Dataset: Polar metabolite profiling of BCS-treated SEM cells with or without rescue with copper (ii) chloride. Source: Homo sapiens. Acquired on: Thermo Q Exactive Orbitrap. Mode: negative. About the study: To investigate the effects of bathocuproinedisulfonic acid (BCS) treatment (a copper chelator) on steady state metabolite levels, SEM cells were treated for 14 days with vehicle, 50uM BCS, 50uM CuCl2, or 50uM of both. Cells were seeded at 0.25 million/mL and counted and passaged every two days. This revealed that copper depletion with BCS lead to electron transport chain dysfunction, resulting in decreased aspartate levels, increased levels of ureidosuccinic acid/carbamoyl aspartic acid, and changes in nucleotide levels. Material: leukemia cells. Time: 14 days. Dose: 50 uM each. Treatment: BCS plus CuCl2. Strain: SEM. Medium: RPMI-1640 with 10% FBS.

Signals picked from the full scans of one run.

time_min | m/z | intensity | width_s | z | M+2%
8.92 | 101.024 | 2.0e6 | 24 | 1 | -
9.02 | 124.007 | 2.5e7 | 13 | 1 | 5
9.12 | 163.025 | 8.2e6 | 13 | 1 | 14
9.12 | 127.051 | 2.8e6 | 7 | - | -
9.15 | 145.062 | 3.9e7 | 10 | 1 | 1
9.20 | 323.062 | 5.2e6 | 12 | 1 | 2
9.22 | 662.104 | 3.1e6 | 10 | 1 | 7
9.30 | 131.046 | 9.3e6 | 12 | 1 | -
9.30 | 261.073 | 2.0e6 | 10 | 1 | 3
9.37 | 161.046 | 2.1e6 | 10 | 1 | -
9.44 | 188.057 | 3.1e6 | 12 | 1 | -
9.51 | 229.977 | 4.6e6 | 9 | 1 | 5
9.52 | 182.010 | 5.6e6 | 10 | 1 | -
9.54 | 129.019 | 3.0e6 | 27 | - | -
9.56 | 315.082 | 4.3e6 | 9 | 1 | -
9.57 | 146.046 | 2.2e8 | 10 | 1 | 1
9.57 | 128.035 | 2.8e7 | 10 | 1 | 1
9.57 | 290.052 | 2.0e6 | 12 | 1 | -
9.59 | 152.060 | 5.0e6 | 10 | - | -
9.59 | 331.072 | 3.2e6 | 46 | 1 | -
9.59 | 102.056 | 2.9e6 | 10 | - | -
9.62 | 214.049 | 5.4e6 | 10 | 1 | 3
9.66 | 247.046 | 2.6e6 | 12 | 1 | 3
9.72 | 160.025 | 3.1e6 | 30 | - | -
9.74 | 174.041 | 3.1e7 | 9 | 1 | 1
9.74 | 182.059 | 1.6e7 | 13 | 1 | 1
9.74 | 96.970 | 1.2e7 | 13 | - | -
9.74 | 244.059 | 1.1e7 | 13 | 1 | -
9.79 | 137.041 | 3.4e6 | 12 | - | -
9.82 | 75.009 | 6.3e6 | 10 | - | -
9.82 | 132.030 | 4.7e6 | 12 | 1 | -
9.89 | 75.009 | 7.7e6 | 4 | - | -
9.91 | 277.944 | 7.6e6 | 10 | 1 | 9
9.94 | 503.055 | 6.5e7 | 11 | 1 | 10
9.94 | 304.061 | 2.6e7 | 10 | 1 | 4
9.94 | 506.058 | 7.6e6 | 10 | 1 | 9
9.96 | 153.997 | 3.2e7 | 13 | 1 | 5
9.96 | 197.987 | 1.8e7 | 16 | - | -
9.96 | 171.007 | 7.8e6 | 10 | 1 | -
9.96 | 307.065 | 2.7e6 | 11 | - | -
9.96 | 111.009 | 2.6e6 | 9 | - | -
9.99 | 87.009 | 7.2e6 | 10 | - | -
10.06 | 87.009 | 9.3e6 | 4 | - | -
10.09 | 94.981 | 9.2e6 | 134 | - | -
10.10 | 409.044 | 1.4e7 | 19 | 1 | 4
10.11 | 191.020 | 4.3e7 | 22 | 1 | 5
10.11 | 129.019 | 2.8e7 | 21 | 1 | 1
10.11 | 209.030 | 1.5e7 | 21 | 1 | 2
10.11 | 427.054 | 1.1e7 | 17 | - | -
10.11 | 401.058 | 1.0e7 | 19 | 1 | 4
10.11 | 419.068 | 6.8e6 | 16 | 1 | 4
10.11 | 383.047 | 6.8e6 | 18 | 1 | 3
10.11 | 391.033 | 4.9e6 | 22 | 1 | -
10.11 | 111.009 | 4.0e6 | 19 | 1 | -
10.11 | 408.047 | 3.4e6 | 19 | - | -
10.11 | 426.057 | 2.8e6 | 16 | - | -
10.11 | 99.009 | 2.3e6 | 7 | 1 | -
10.11 | 85.029 | 2.2e6 | 21 | - | -
10.13 | 147.030 | 4.0e7 | 19 | 1 | 1
10.13 | 87.009 | 9.7e6 | 10 | 1 | -
10.18 | 117.019 | 3.7e6 | 12 | 1 | -
10.18 | 426.022 | 3.5e6 | 13 | 1 | 3
10.25 | 606.075 | 1.3e7 | 10 | 1 | 6
10.38 | 245.971 | 2.2e7 | 12 | 1 | 4
10.41 | 145.014 | 1.3e7 | 12 | 1 | 1
10.41 | 75.009 | 6.4e6 | 18 | - | -
10.41 | 101.024 | 4.5e6 | 12 | 1 | -
10.58 | 103.004 | 2.7e6 | 9 | 1 | -
10.63 | 333.060 | 2.1e6 | 9 | 1 | -
10.63 | 128.035 | 2.8e6 | 12 | 1 | -
10.66 | 179.056 | 3.4e7 | 14 | 1 | 1
10.66 | 105.019 | 1.0e7 | 12 | 1 | 1
10.66 | 365.054 | 4.6e6 | 7 | 1 | 3
10.66 | 161.046 | 2.1e6 | 12 | 1 | -
10.68 | 75.009 | 5.3e6 | 20 | - | -
10.68 | 363.002 | 2.2e6 | 6 | 1 | -
10.70 | 321.064 | 3.6e6 | 6 | 1 | -
10.70 | 319.012 | 3.0e6 | 8 | - | -
10.73 | 163.025 | 4.0e6 | 18 | 1 | -
10.75 | 275.022 | 4.9e6 | 6 | 1 | 2
10.76 | 133.014 | 9.3e7 | 12 | 1 | 1
10.76 | 115.004 | 6.5e6 | 12 | 1 | -
10.91 | 229.036 | 3.0e6 | 9 | 1 | 2
10.93 | 247.046 | 3.6e6 | 8 | 1 | 2
10.96 | 393.012 | 3.1e6 | 15 | - | -
11.04 | 135.030 | 8.4e7 | 16 | 1 | 1
11.04 | 207.015 | 2.1e7 | 15 | 1 | 2
11.06 | 422.027 | 1.2e7 | 9 | - | -
11.06 | 423.023 | 5.3e7 | 9 | 1 | 4
11.06 | 261.949 | 7.3e6 | 15 | 1 | 9
11.09 | 75.009 | 5.5e6 | 16 | - | -
11.13 | 565.049 | 7.8e6 | 10 | 1 | 5
11.16 | 505.988 | 2.5e7 | 12 | 1 | 3
11.16 | 527.958 | 1.0e7 | 13 | 1 | 15
11.16 | 94.981 | 7.5e6 | 35 | - | -
11.18 | 263.475 | 5.8e6 | 12 | 2 | -
11.31 | 132.030 | 2.2e6 | 11 | - | -
11.31 | 175.036 | 2.1e6 | 11 | 1 | -
11.49 | 118.999 | 1.4e7 | 12 | 1 | 1
11.51 | 149.009 | 6.7e6 | 11 | 1 | 1
11.54 | 245.030 | 5.1e6 | 13 | 1 | 1
11.69 | 88.988 | 2.5e6 | 5 | - | -
11.74 | 94.981 | 6.4e6 | 15 | - | -
11.79 | 288.950 | 7.3e6 | 17 | - | -
11.82 | 88.988 | 7.0e7 | 6 | 1 | 1
11.84 | 220.940 | 9.1e6 | 9 | 1 | 3
11.84 | 210.972 | 7.0e6 | 15 | 1 | 4
11.84 | 298.917 | 6.3e6 | 6 | 1 | 6
11.84 | 148.955 | 3.0e6 | 11 | - | -
11.89 | 88.988 | 6.6e7 | 8 | - | -
11.92 | 75.009 | 4.3e6 | 30 | - | -
12.07 | 96.960 | 2.8e6 | 8 | - | -
12.12 | 94.981 | 6.8e6 | 11 | - | -
12.17 | 482.961 | 7.2e6 | 12 | 1 | 4
12.17 | 504.930 | 2.4e6 | 14 | 1 | 14
12.20 | 191.020 | 4.6e7 | 18 | 1 | 1
12.20 | 111.009 | 2.9e6 | 12 | 1 | -
12.20 | 173.009 | 2.1e6 | 6 | - | -
12.30 | 173.009 | 2.1e6 | 8 | 1 | -
12.45 | 197.987 | 7.7e7 | 17 | 1 | 5
12.45 | 153.997 | 1.8e7 | 18 | 1 | 4
12.45 | 94.981 | 6.8e6 | 20 | - | -
12.45 | 75.009 | 4.1e6 | 6 | - | -
12.45 | 123.999 | 2.6e6 | 11 | 1 | 6
12.45 | 458.903 | 2.4e6 | 19 | - | -
12.48 | 481.977 | 2.6e6 | 12 | 1 | 3
12.95 | 252.981 | 3.4e6 | 18 | 1 | 1
13.60 | 94.981 | 6.2e6 | 20 | - | -
13.88 | 75.009 | 3.4e6 | 55 | - | -
13.90 | 320.063 | 3.0e7 | 9 | 1 | 2
13.90 | 302.052 | 1.4e7 | 9 | 1 | 2
13.90 | 240.052 | 2.7e6 | 9 | 1 | -
13.98 | 94.981 | 6.3e6 | 12 | - | -
14.36 | 194.906 | 3.0e6 | 56 | - | -
14.43 | 75.009 | 3.1e6 | 32 | - | -
14.53 | 173.105 | 5.4e6 | 21 | 1 | -
14.56 | 94.981 | 6.3e6 | 27 | - | -
14.56 | 172.958 | 3.0e6 | 98 | - | -
14.56 | 183.113 | 2.3e6 | 21 | - | -
14.66 | 94.981 | 6.4e6 | 9 | - | -
15.01 | 94.981 | 5.9e6 | 11 | - | -
15.47 | 410.960 | 5.4e6 | 16 | 1 | 9
16.08 | 94.981 | 6.0e6 | 23 | - | -
16.52 | 94.981 | 5.7e6 | 12 | - | -
16.62 | 94.981 | 6.0e6 | 6 | - | -
16.62 | 172.958 | 2.7e6 | 80 | - | -
16.82 | 75.009 | 2.2e6 | 31 | - | -
16.95 | 94.981 | 5.6e6 | 17 | - | -
17.54 | 94.981 | 5.5e6 | 12 | - | -
17.95 | 94.981 | 5.4e6 | 18 | - | -
18.31 | 94.981 | 5.5e6 | 10 | - | -
18.48 | 122.968 | 3.6e7 | 29 | - | -
18.48 | 206.950 | 1.9e7 | 28 | - | -
18.51 | 546.824 | 1.1e7 | 20 | - | -
18.51 | 685.779 | 5.5e6 | 16 | 1 | -
18.51 | 94.981 | 5.4e6 | 6 | - | -
18.51 | 632.795 | 5.1e6 | 16 | - | -
18.51 | 144.975 | 3.4e6 | 12 | - | -
18.51 | 272.922 | 3.0e6 | 24 | - | -
18.51 | 401.370 | 2.6e6 | 17 | - | -
18.52 | 400.868 | 8.0e7 | 22 | 1 | -
18.52 | 440.861 | 3.3e7 | 22 | 1 | -
18.52 | 506.832 | 2.0e7 | 20 | - | -
18.52 | 579.812 | 3.0e6 | 17 | 1 | -
18.53 | 268.924 | 3.0e7 | 23 | 1 | -
18.53 | 347.886 | 2.8e7 | 19 | 1 | -
18.53 | 100.985 | 2.2e7 | 34 | - | -
18.53 | 612.800 | 2.0e7 | 19 | 1 | 3
18.53 | 824.729 | 1.3e7 | 17 | - | -
18.53 | 718.764 | 8.8e6 | 19 | 1 | -
18.53 | 930.694 | 6.1e6 | 19 | 1 | -
18.53 | 559.816 | 5.8e6 | 17 | - | -
18.53 | 665.781 | 5.8e6 | 16 | 1 | -
18.53 | 738.760 | 3.9e6 | 19 | - | -
18.53 | 771.748 | 3.8e6 | 17 | - | -
18.53 | 791.744 | 3.3e6 | 15 | 1 | -
18.53 | 204.971 | 2.6e6 | 28 | - | -
18.53 | 844.729 | 2.6e6 | 16 | 1 | -
18.53 | 453.850 | 2.3e6 | 19 | - | -
18.53 | 270.942 | 2.3e6 | 24 | - | -
18.55 | 652.791 | 2.2e6 | 19 | 1 | -
18.55 | 228.932 | 1.2e8 | 25 | - | -
18.55 | 334.896 | 7.4e7 | 22 | 1 | 2
18.55 | 294.904 | 5.7e7 | 22 | - | -
18.55 | 367.882 | 2.5e7 | 19 | 1 | -
18.55 | 140.978 | 1.9e7 | 31 | - | -
18.55 | 312.914 | 1.8e7 | 24 | - | -
18.55 | 184.968 | 1.5e7 | 29 | - | -
18.55 | 96.988 | 3.5e6 | 29 | - | -
18.55 | 314.900 | 3.3e6 | 19 | 1 | -
18.55 | 368.384 | 2.5e6 | 17 | 2 | -
18.55 | 348.388 | 2.4e6 | 20 | - | -
18.58 | 162.960 | 1.2e8 | 28 | 1 | -
18.58 | 188.939 | 4.0e7 | 28 | - | -
18.58 | 166.957 | 1.0e7 | 29 | - | -
18.58 | 202.953 | 3.1e6 | 25 | - | -
18.60 | 229.935 | 3.0e6 | 22 | - | -
18.60 | 246.942 | 2.1e6 | 24 | - | -
18.75 | 94.981 | 5.7e6 | 24 | - | -
18.97 | 244.906 | 2.5e6 | 11 | 1 | 8
